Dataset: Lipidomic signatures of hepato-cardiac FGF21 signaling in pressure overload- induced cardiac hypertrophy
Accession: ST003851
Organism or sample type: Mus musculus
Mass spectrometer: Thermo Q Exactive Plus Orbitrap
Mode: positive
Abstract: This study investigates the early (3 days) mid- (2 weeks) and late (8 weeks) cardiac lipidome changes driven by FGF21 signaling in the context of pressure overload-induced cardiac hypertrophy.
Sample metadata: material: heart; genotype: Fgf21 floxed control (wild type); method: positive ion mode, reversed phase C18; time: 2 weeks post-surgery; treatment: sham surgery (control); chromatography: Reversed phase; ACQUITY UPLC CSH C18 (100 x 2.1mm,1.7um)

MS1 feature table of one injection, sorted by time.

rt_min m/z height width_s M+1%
12.86 239.2246 9.3e4 61 -
12.94 833.6051 8.9e4 10 -
12.95 818.5675 2.2e5 15 53
12.95 855.6606 2.1e5 10 62
12.95 1333.8330 1.9e5 9 71
12.95 195.1226 1.6e5 113 -
12.95 793.5939 1.2e5 38 -
12.95 650.6195 9.7e4 8 -
12.95 614.5482 9.7e4 9 -
12.95 880.6125 9.1e4 13 52
12.95 636.6040 8.6e4 8 -
12.96 592.5665 5.7e5 10 42
12.96 574.5558 3.3e5 10 36
12.96 869.6764 3.0e5 10 60
12.96 1311.8511 1.2e5 8 75
12.98 796.5855 1.6e6 13 52
12.98 856.6809 4.6e5 10 61
12.98 793.6126 3.0e5 10 58
12.98 898.7280 2.1e5 10 67
12.98 366.2481 1.2e5 86 -
12.98 197.0807 7.2e4 12 -
13.00 870.6967 2.7e5 12 60
13.00 460.2687 1.8e5 90 -
13.00 912.7437 1.4e5 10 64
13.03 792.5905 2.4e5 34 -
13.03 853.6764 2.3e5 12 48
13.03 644.5977 1.7e5 13 49
13.03 800.6171 1.3e5 11 -
13.04 876.6474 4.1e5 14 53
13.04 822.6010 3.7e5 14 59
13.04 696.6501 1.8e5 12 54
13.04 613.4276 1.2e5 10 96
13.04 1226.3492 1.0e5 10 -
13.04 902.6633 9.7e4 20 -
13.04 626.5869 7.7e4 4 -
13.04 195.1378 7.6e4 103 -
13.04 288.1800 7.6e4 162 -
13.06 805.6791 1.4e6 9 47
13.06 813.6843 7.4e5 13 50
13.06 354.2844 3.3e5 215 -
13.06 794.5675 3.1e5 14 42
13.06 613.6784 1.4e5 11 -
13.06 228.1955 1.3e5 208 -
13.08 163.0751 2.2e5 274 -
13.08 827.6607 1.0e5 7 -
13.08 600.4683 9.6e4 20 -
13.08 834.6681 8.4e4 8 -
13.11 167.1541 1.7e6 301 -
13.11 746.6063 1.2e6 14 45
13.11 662.5720 6.0e5 8 46
13.11 610.6245 3.6e5 23 43
13.11 599.5033 3.5e5 15 40
13.11 872.6817 3.4e5 11 57
13.11 623.6198 3.1e5 19 32
13.11 1204.7766 2.0e5 13 76
13.11 424.3627 2.0e5 30 -
13.11 793.5568 1.9e5 38 -
13.11 1187.7499 1.7e5 14 67
13.11 636.5564 1.7e5 20 44
13.11 756.5916 1.6e5 6 -
13.11 512.4155 1.5e5 30 -
13.11 1209.7313 1.4e5 6 -
13.11 556.4420 1.2e5 107 -
13.11 562.4032 1.0e5 18 -
13.11 628.4998 1.0e5 14 -
13.11 420.2588 9.4e4 85 -
13.11 634.4524 7.9e4 19 -
13.11 380.3365 7.7e4 72 -
13.15 772.5870 2.2e6 13 45
13.15 848.6522 1.8e6 10 55
13.15 565.5666 1.6e6 16 37
13.15 874.6677 1.5e6 10 60
13.15 742.5751 6.6e5 8 -
13.15 798.6015 6.2e5 10 40
13.15 526.4312 2.2e5 26 -
13.15 768.5908 1.9e5 8 -
13.15 570.4575 1.9e5 22 -
13.15 468.3891 1.7e5 29 -
13.15 394.3521 1.4e5 24 -
13.15 318.3150 1.3e5 107 -
13.15 614.4838 1.3e5 28 -
13.15 584.4730 1.3e5 34 -
13.15 806.6422 1.2e5 16 -
13.15 502.3734 1.1e5 22 -
13.15 820.5832 1.1e5 21 -
13.15 546.3996 9.6e4 26 -
13.15 422.3835 8.6e4 30 -
13.15 658.5102 8.4e4 28 -
13.15 372.3466 7.8e4 31 -
13.18 652.6717 2.2e6 14 38
13.18 810.5999 1.4e6 24 54
13.18 786.6014 1.4e6 26 46
13.18 759.6381 1.4e6 22 45
13.18 762.6019 1.2e6 24 -
13.18 864.6469 1.2e6 8 55
13.18 666.6872 1.2e6 14 43
13.18 891.6941 8.7e5 6 -
13.18 825.6833 7.5e5 8 64
13.18 860.6847 6.7e5 10 49
13.18 758.5700 6.0e5 34 48
13.18 846.6690 3.8e5 18 39
13.18 482.4048 2.7e5 57 -
13.18 818.6409 2.6e5 17 58
13.18 438.3784 2.6e5 24 -
13.18 756.6270 2.5e5 18 37
13.18 790.5748 2.4e5 22 55
13.18 812.6715 2.0e5 18 -
13.18 794.6060 1.9e5 23 -
13.18 864.6252 1.6e5 10 -
13.18 720.5906 1.5e5 31 -
13.18 764.6076 1.4e5 16 -
13.18 863.6345 1.3e5 28 -
13.18 892.6529 1.2e5 14 -
13.18 785.5891 1.1e5 28 -
13.18 408.3678 1.1e5 28 -
13.18 326.3777 8.6e4 28 -
13.18 384.3466 8.3e4 17 -
13.18 597.6013 8.2e4 8 -
13.18 820.6205 7.8e4 10 -
13.22 806.5698 1.6e6 34 55
13.22 826.5713 1.1e6 10 58
13.22 822.6355 3.4e5 10 68
13.22 496.4203 1.6e5 32 -
13.22 540.4470 1.6e5 34 -
13.22 452.3941 1.6e5 29 -
13.22 284.3307 1.1e5 113 -
13.25 612.5928 1.4e6 8 37
13.25 866.6630 8.3e5 22 56
13.25 368.4244 7.8e5 106 26
13.25 821.6496 4.8e5 12 49
13.25 568.5663 3.9e5 8 -
13.25 824.6141 3.9e5 21 -
13.25 400.3779 9.7e4 26 -
13.25 334.1854 7.5e4 68 -
13.25 488.3215 7.3e4 24 -
13.25 298.3463 7.2e4 34 -
13.29 734.5698 7.3e5 22 43
13.29 341.3045 4.3e5 8 -
13.29 714.5815 2.4e5 12 -
13.29 852.6477 2.3e5 32 62
13.29 776.5958 1.9e5 8 -
13.29 744.5908 1.8e5 43 55
13.29 770.6042 1.6e5 10 -
13.29 487.5062 1.6e5 25 -
13.29 878.6623 1.5e5 20 61
13.29 836.5430 1.4e5 45 -
13.29 376.2325 1.3e5 86 -
13.29 832.5844 1.3e5 32 -
13.29 856.5824 1.0e5 28 -
13.29 459.4749 9.7e4 17 -
13.29 582.5930 9.6e4 24 -
13.29 432.2799 9.3e4 258 -
13.29 422.2745 9.1e4 82 -
13.29 778.5542 9.1e4 14 -
13.29 626.6471 8.9e4 19 -
13.29 356.2427 8.3e4 78 -
13.29 450.3059 7.5e4 86 -
13.32 514.5342 6.3e5 33 41
13.32 822.6006 4.8e5 8 -
13.32 792.5538 3.5e5 44 -
13.32 828.5881 3.5e5 6 -
13.32 830.5688 1.9e5 37 60
13.32 430.3886 1.8e5 23 -
13.32 450.3572 1.5e5 28 -
13.32 436.3417 1.1e5 31 -
13.32 416.3731 9.6e4 97 -
13.32 434.2746 9.3e4 84 -
13.32 400.2689 8.7e4 30 -
13.32 430.3160 7.7e4 82 -
13.32 748.5277 7.4e4 24 -
13.35 807.6093 2.3e6 12 27
13.35 760.5857 2.3e6 19 43
13.35 828.6466 1.7e6 12 47
13.35 652.5514 1.5e6 6 -
13.35 850.6678 8.9e5 8 52
13.35 802.6758 8.8e5 6 -
13.35 776.6721 4.6e5 6 -
13.35 391.2835 4.4e5 30 24
13.35 371.3149 4.1e5 25 20
13.35 782.5701 3.8e5 34 50
13.35 854.6624 3.8e5 6 52
13.35 753.5646 2.7e5 19 -
13.35 666.6400 2.6e5 10 -
13.35 798.6366 2.6e5 10 -
13.35 478.3886 2.3e5 23 -
13.35 492.4042 1.6e5 28 -
13.35 808.5812 1.5e5 27 -
13.35 339.3443 1.0e5 25 -
13.35 458.4199 9.9e4 16 -
13.39 916.6778 2.3e6 6 58
13.39 758.2219 1.9e6 8 63
13.39 718.6105 1.3e6 8 42
13.39 824.6507 1.3e6 10 56
13.39 678.5663 8.5e5 8 54
13.39 778.5904 4.8e5 55 41
13.39 876.6823 3.7e5 14 69
13.39 832.6198 2.1e5 10 -
13.39 419.3149 2.0e5 158 -
13.39 794.6428 1.4e5 20 -
13.39 512.5035 1.3e5 64 -
13.39 348.3255 1.2e5 109 -
13.39 396.4557 1.1e5 35 -
13.39 272.1850 1.0e5 12 -
13.39 290.1592 8.9e4 35 -
13.39 728.6040 8.0e4 14 -
13.42 313.2729 3.3e5 10 -
13.42 744.6265 3.2e5 10 -
13.42 543.5690 1.2e5 31 -
13.46 612.5554 2.1e6 6 -
13.46 704.5823 2.1e6 6 -
13.46 800.6516 1.6e6 10 53
13.46 819.6925 1.2e6 8 40
13.46 732.5901 1.2e6 6 47
13.46 341.3042 1.2e6 6 -
13.46 845.7201 9.2e5 8 58
13.46 825.6215 3.5e5 12 41
13.46 746.6286 3.1e5 8 -
13.46 630.6178 2.5e5 12 50
13.49 874.6997 2.0e6 10 55
13.49 848.6840 5.3e5 8 -
13.49 604.6022 5.0e5 8 44
13.49 339.2886 3.9e5 10 -
13.49 601.5188 1.8e5 10 -
13.49 162.0759 8.5e4 68 -
13.49 297.2418 8.5e4 28 -
13.53 838.6284 8.5e5 10 49
13.53 424.4870 8.3e5 37 32
13.53 808.6230 7.7e5 6 -
13.53 839.6986 7.1e5 8 58
13.53 844.6691 4.6e5 19 -
13.53 818.6046 3.4e5 10 -
13.53 542.5656 2.3e5 35 -
13.53 156.1382 9.8e4 293 -
13.56 892.6781 7.5e5 10 50
13.56 848.6150 6.9e5 8 -
13.56 846.6208 3.7e5 14 39
13.56 842.6442 2.7e5 12 -
13.56 872.6371 1.3e5 21 -
13.59 643.5270 8.8e5 6 -
13.59 866.6629 7.6e5 8 49
13.59 337.2729 5.2e5 6 -
13.59 603.5346 3.2e5 8 -
13.59 596.6091 2.4e5 65 -
13.59 762.6362 1.5e5 10 -
13.59 792.5905 8.7e4 21 -
13.59 316.2114 8.7e4 170 -
13.59 506.3322 7.4e4 10 -
13.63 758.6063 1.6e6 8 45
13.63 800.6170 9.7e5 8 -
13.63 638.6082 2.9e5 24 -
13.63 570.5968 7.6e4 25 -
13.63 666.4639 7.3e4 28 -
13.67 868.6785 1.7e6 9 52
13.67 746.6083 9.6e5 6 -
13.67 850.6309 6.1e5 11 57
13.67 694.4960 2.1e5 53 51
13.67 180.1381 1.7e5 182 -
13.67 710.5185 1.2e5 61 -
13.67 808.5829 8.0e4 14 -
13.70 843.6658 1.8e6 19 -
13.70 824.6163 1.2e6 9 51
13.70 811.6671 2.9e5 5 -
13.70 728.5960 2.0e5 12 -
13.70 865.6486 1.1e5 11 -
13.70 302.1957 9.0e4 66 -
13.70 175.1228 8.2e4 53 -
13.73 904.6783 4.3e5 7 -
13.73 849.6804 1.8e5 5 -
13.73 732.6266 1.6e5 17 51
13.74 666.5926 1.8e5 10 -
13.74 707.4913 1.7e5 39 50
13.74 690.6038 1.6e5 5 -
13.74 900.7162 1.2e5 5 -
13.74 597.6126 9.4e4 35 -
13.77 833.7095 1.8e6 6 55
13.77 184.0731 1.4e6 8 -
13.77 859.7375 6.1e5 5 50
13.77 721.5071 4.8e5 17 45
13.77 826.6302 2.7e5 8 57
13.77 902.6988 2.0e5 6 55
13.77 840.6437 1.3e5 14 -
13.77 824.1669 1.1e5 5 -
13.77 892.6536 1.0e5 25 -
13.79 830.6625 1.5e6 9 54
13.79 804.6480 7.2e5 9 49
13.79 858.6370 3.1e5 6 -
13.79 651.6513 2.6e5 8 38
13.79 876.6848 1.9e5 7 -
13.79 582.5931 1.4e5 38 -
13.79 836.6110 1.2e5 23 -
13.79 855.6905 9.2e4 6 -
13.81 680.7031 1.2e6 8 44
13.81 832.6213 9.1e5 5 52
13.81 593.5981 8.9e5 8 39
13.81 808.6214 7.5e5 5 49
13.81 694.7188 5.3e5 8 51
13.81 736.5432 4.4e5 39 -
13.81 639.6593 3.1e5 63 -
13.81 862.6311 3.0e5 5 -
13.81 473.2644 1.8e5 61 -
13.81 618.6190 1.2e5 9 -
13.81 895.6977 9.6e4 6 -
13.81 860.6376 9.0e4 14 -
13.84 708.5118 1.1e6 37 46
13.84 654.5671 4.5e5 5 46
13.84 696.6141 2.1e5 5 -
13.84 551.6317 1.8e5 68 -
13.84 778.5537 1.2e5 35 -
13.84 908.6442 1.2e5 11 -
13.84 522.5971 1.0e5 46 -
13.84 793.6123 7.2e4 13 -
13.86 666.6401 1.1e6 7 45
13.86 742.6202 1.0e5 49 -
13.86 714.5884 7.3e4 26 -
13.89 708.6144 1.7e6 7 -
13.89 640.6246 1.3e6 7 -
13.89 764.6764 1.1e6 7 -
13.89 723.5308 6.7e5 37 26
13.89 696.7064 5.3e5 7 -
13.89 211.1934 2.7e5 14 -
13.89 740.6407 1.8e5 7 -
13.92 758.6065 1.8e6 9 44
13.92 732.5911 1.6e6 8 42
13.92 798.6826 1.6e6 8 -
13.92 776.6531 1.1e6 13 41
13.92 596.5982 1.0e6 8 38
13.92 790.6923 7.2e5 9 49
13.92 820.6644 6.8e5 10 -
13.92 803.6730 3.5e5 13 -
13.92 780.5881 2.9e5 8 -
13.92 737.5466 2.1e5 41 29
13.92 180.1017 1.1e5 171 -
13.92 213.1904 9.1e4 12 -
13.96 663.4540 2.2e6 58 47
13.96 721.7185 1.5e6 9 51
13.96 624.6403 1.4e6 42 36
13.96 735.7340 1.1e6 9 44
13.96 692.6667 9.9e5 7 -
13.96 656.5947 8.4e5 7 -
13.96 638.6559 7.1e5 63 -
13.96 678.6509 6.2e5 9 -
13.96 680.4804 4.7e5 60 47
13.96 550.6284 4.4e5 66 -
13.96 774.6590 2.9e5 9 -
13.96 852.6875 2.2e5 10 -
13.96 690.6872 1.1e5 38 -
13.96 668.6187 1.0e5 50 -
13.96 195.1854 7.8e4 72 -
13.99 722.5274 1.4e6 37 -
13.99 918.6943 9.0e5 7 58
13.99 856.6785 8.2e5 11 51
13.99 537.5353 6.6e5 65 -
13.99 838.6318 3.0e5 10 -
13.99 770.6508 9.0e4 46 -
13.99 677.6750 8.8e4 56 -
13.99 685.4359 8.7e4 12 -
14.01 841.7147 1.1e6 7 49
14.01 805.7083 1.3e5 7 -
14.01 625.6325 8.6e4 11 -
14.02 760.6219 5.3e5 9 41
14.02 540.5350 1.4e5 60 -
14.02 854.7006 9.9e4 5 -
14.02 170.0963 7.9e4 64 -
14.02 162.1275 7.5e4 71 -
14.05 184.0731 1.3e6 7 -
14.05 666.6030 6.6e5 6 33
14.05 873.7523 6.0e5 6 -
14.05 640.5875 5.5e5 5 46
14.05 844.6607 3.1e5 8 -
14.05 810.6379 2.1e5 18 -
14.05 902.7317 1.4e5 6 -
14.05 746.6419 1.1e5 12 -
14.07 772.6239 2.2e6 5 -
14.07 786.6396 2.0e6 5 54
14.07 818.6630 1.6e6 9 50
14.07 785.6197 1.0e6 5 -
14.07 729.5728 6.6e5 5 -
14.07 828.6832 6.6e5 7 60
14.07 774.6333 3.3e5 7 -
14.07 800.6563 2.8e5 5 -
14.07 538.5387 2.4e5 65 -
14.07 589.5666 1.4e5 66 49
14.10 580.6026 4.0e5 5 -
14.10 575.5035 2.9e5 8 -
14.10 922.6598 1.4e5 17 53
14.10 866.6610 1.1e5 16 -
14.13 749.7494 2.1e6 5 -
14.13 706.6822 1.9e6 5 45
14.13 670.6109 1.7e6 7 -
14.13 707.7026 9.2e5 5 48
14.13 894.6946 4.4e5 9 54
14.13 874.6531 2.4e5 15 48
14.13 772.2733 2.1e5 5 -
14.13 676.6714 1.8e5 45 -
14.13 784.6661 1.4e5 31 49
14.16 654.6391 5.2e5 6 -
14.16 828.6479 4.0e5 7 -
14.16 346.2218 1.5e5 86 -
14.16 920.7101 1.3e5 7 -
14.19 802.6332 8.2e5 8 47
